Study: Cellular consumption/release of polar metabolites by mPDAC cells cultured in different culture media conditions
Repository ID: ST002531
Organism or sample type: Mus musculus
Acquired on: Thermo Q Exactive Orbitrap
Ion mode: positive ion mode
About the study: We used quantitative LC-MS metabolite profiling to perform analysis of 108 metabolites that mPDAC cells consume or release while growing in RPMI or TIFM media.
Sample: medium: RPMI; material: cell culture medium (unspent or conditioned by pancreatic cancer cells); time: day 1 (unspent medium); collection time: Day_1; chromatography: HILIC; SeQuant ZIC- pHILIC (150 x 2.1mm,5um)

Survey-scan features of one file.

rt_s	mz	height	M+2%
677	433.888	2.3e5	-
677	353.921	2.0e5	-
677	531.865	1.2e5	-
677	629.841	9.0e4	-
677	557.861	5.8e4	-
677	218.985	4.3e4	-
679	336.895	2.3e5	-
679	671.798	5.1e4	-
679	256.928	4.6e4	-
680	534.857	5.2e4	-
680	634.797	4.9e4	-
681	536.821	6.2e4	-
681	231.098	4.8e4	-
681	460.868	4.6e4	-
681	399.904	4.5e4	-
682	252.081	1.2e5	-
682	436.880	7.6e4	-
682	213.088	6.9e4	-
682	414.885	5.3e4	-
682	229.095	4.8e4	-
685	218.125	4.1e5	-
685	478.836	1.3e5	-
685	237.088	1.3e5	-
685	338.902	1.1e5	-
686	380.859	1.3e5	-
686	278.910	5.0e4	-
689	198.098	1.2e5	-
691	471.219	1.8e5	-
691	192.066	5.6e4	-
692	247.141	3.1e5	-
692	240.926	1.6e5	-
692	212.087	8.2e4	-
692	360.884	5.1e4	-
693	244.080	3.1e5	-
693	203.053	2.7e5	-
695	272.126	3.1e5	-
695	293.146	1.4e5	-
695	222.118	5.6e4	-
695	257.107	4.9e4	-
697	210.088	4.9e4	-
697	564.799	4.3e4	-
698	140.156	2.6e5	-
698	337.230	1.8e5	-
698	202.125	6.9e4	-
698	217.130	6.5e4	-
698	104.074	6.4e4	-
699	337.156	4.3e5	-
699	363.169	2.6e5	-
699	122.072	1.4e5	-
699	187.119	1.3e5	-
699	183.171	9.8e4	-
699	260.114	9.3e4	-
699	349.213	8.5e4	-
699	250.988	8.3e4	-
699	521.113	6.9e4	-
699	865.324	6.5e4	-
699	392.289	6.0e4	-
699	255.131	5.6e4	-
699	350.418	5.3e4	-
699	360.180	5.3e4	-
699	216.327	5.3e4	-
699	238.092	4.9e4	-
699	136.105	4.4e4	-
700	440.150	2.9e5	-
700	457.131	2.2e5	-
700	159.572	1.4e5	-
700	518.128	1.2e5	-
700	638.309	1.1e5	-
700	597.102	9.3e4	-
700	256.082	7.0e4	-
700	247.104	6.9e4	-
700	70.064	6.5e4	-
700	523.459	6.4e4	-
700	70.066	5.6e4	-
700	159.631	5.5e4	-
700	293.223	5.0e4	-
700	104.427	5.0e4	-
700	133.073	4.9e4	-
700	149.337	4.7e4	-
700	232.649	4.6e4	-
700	144.157	4.5e4	-
701	84.292	4.5e5	-
701	262.908	1.6e5	-
701	424.006	6.2e4	-
701	469.810	6.2e4	-
701	167.082	5.7e4	-
701	245.196	5.5e4	-
701	250.890	5.4e4	-
701	301.951	5.2e4	-
701	753.778	4.9e4	-
701	315.159	4.9e4	-
701	138.092	4.8e4	-
701	97.534	4.5e4	-
701	221.040	4.5e4	-
701	192.272	4.3e4	-
703	134.118	5.3e5	-
703	519.124	4.7e5	-
703	415.150	1.7e5	-
703	481.215	1.5e5	-
703	548.261	1.1e5	-
